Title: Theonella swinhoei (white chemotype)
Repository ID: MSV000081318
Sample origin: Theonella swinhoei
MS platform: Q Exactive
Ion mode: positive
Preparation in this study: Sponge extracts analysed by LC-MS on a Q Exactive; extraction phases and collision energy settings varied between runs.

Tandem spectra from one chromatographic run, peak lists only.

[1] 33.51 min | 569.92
118.0950 3
133.0861 11
157.1223 11
159.1379 2
175.1331 19
177.1121 2
227.2005 37
228.2039 8
233.1747 6
255.2317 100
256.2350 23
283.2631 4
299.0617 3
307.2620 4
309.2788 2
382.2340 4
513.1912 3

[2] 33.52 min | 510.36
133.0859 3
184.0734 35
185.0769 3
255.2318 100
256.2351 18

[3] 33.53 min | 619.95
133.0861 58
147.1169 6
149.0231 8
157.1222 56
159.1387 6
173.0592 7
175.1331 100
176.1368 6
177.1129 8
179.0645 6
184.0729 6
195.0832 8
227.2005 19
233.1748 37
264.0646 10
283.2611 6
299.0618 40
300.0626 7
304.0946 6
307.2626 32
308.2659 7
309.2788 31
310.2817 7
323.2564 7
362.1422 8
486.3956 11
487.3996 5
618.4225 8

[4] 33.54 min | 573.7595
123.1175 3
125.0002 14
133.0862 26
149.0238 4
157.1224 49
159.1377 11
169.0263 11
173.1177 3
175.1330 100
176.1366 8
213.0529 3
227.2002 13
228.2035 3
233.1743 38
251.1844 8
283.2639 3
291.2166 9
299.0620 12
307.2628 8
309.2263 6
309.2779 8
367.2685 4
382.2338 8
431.1560 12
432.1580 4
447.2913 3
449.1652 17
450.1670 4

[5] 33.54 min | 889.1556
133.0857 20
137.1074 2
157.1223 53
158.1258 5
159.1382 14
171.1380 11
173.0595 5
173.1178 4
175.0758 2
175.1329 100
176.1362 10
177.1132 3
181.0857 2
195.0812 2
199.1695 14
215.1645 4
233.1749 32
251.1858 2
269.9185 2
291.2176 4
299.0622 4
309.2252 6
367.2668 6
469.7199 3
555.3798 3
794.5184 3

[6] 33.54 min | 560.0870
117.0913 100
118.0949 8
123.1173 5
125.0000 24
133.0861 43
149.0233 10
149.1323 4
157.1223 37
169.0260 16
171.1380 8
173.0597 13
175.0755 15
175.1330 68
177.1120 13
195.0830 7
213.0528 7
227.2003 7
233.1745 23
245.2265 4
283.2625 11
299.0622 18
300.0617 4
307.2632 22
309.2773 17
382.2343 4
447.2924 5
544.4906 5
558.3651 28

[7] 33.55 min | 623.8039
133.0861 29
149.0233 4
157.1224 8
169.0260 5
171.1380 11
175.1331 19
177.1126 8
184.0735 7
225.0430 4
227.2007 7
233.1748 8
239.0942 3
255.2319 100
264.0650 7
281.2473 7
283.2635 5
285.2427 5
299.0617 23
300.0620 6
304.0966 6
307.2629 17
309.2785 15
310.2819 4
323.2569 4
362.1388 9
420.1811 4
495.8339 5
621.4156 6

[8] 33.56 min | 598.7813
133.0860 7
137.1067 4
157.1223 27
159.1380 5
171.1379 2
173.1178 3
175.1328 54
176.1360 4
227.2005 6
233.1747 21
251.1846 4
255.2317 100
256.2350 23
257.2378 2
291.2162 6
299.0616 3
367.2668 2
389.2497 4
447.2913 5
505.3341 5
563.3766 6

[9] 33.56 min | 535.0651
115.0758 3
117.0914 4
133.0861 3
171.1380 15
175.1331 2
255.2318 100
268.2997 6
299.0616 9
356.3159 11
357.3190 2

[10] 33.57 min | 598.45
133.0859 9
157.1223 24
158.1259 2
159.1379 5
171.1376 5
173.1175 3
175.1329 47
176.1364 5
215.1641 3
227.2002 5
233.1747 22
234.1783 4
251.1856 4
255.2317 100
256.2348 21
291.2160 4
299.0613 4
307.2635 3
309.2270 4
367.2698 5
389.2509 4
425.3095 3
447.2928 3
505.3327 4
563.3740 4

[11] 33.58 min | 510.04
184.0733 43
185.0769 3
255.2317 100
256.2350 18

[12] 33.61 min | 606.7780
133.0861 53
157.1225 53
169.0258 30
173.0723 20
174.0721 17
175.1330 100
176.1364 12
177.1122 11
202.0930 13
203.0930 14
213.0522 10
227.2004 10
232.1132 15
233.1748 32
255.2317 12
257.0793 9
264.0656 17
299.0620 21
301.0000 10
304.0965 17
305.1026 12
307.2628 30
308.2657 6
309.2773 9
362.1391 23
363.1428 14
420.1808 10
595.3143 6
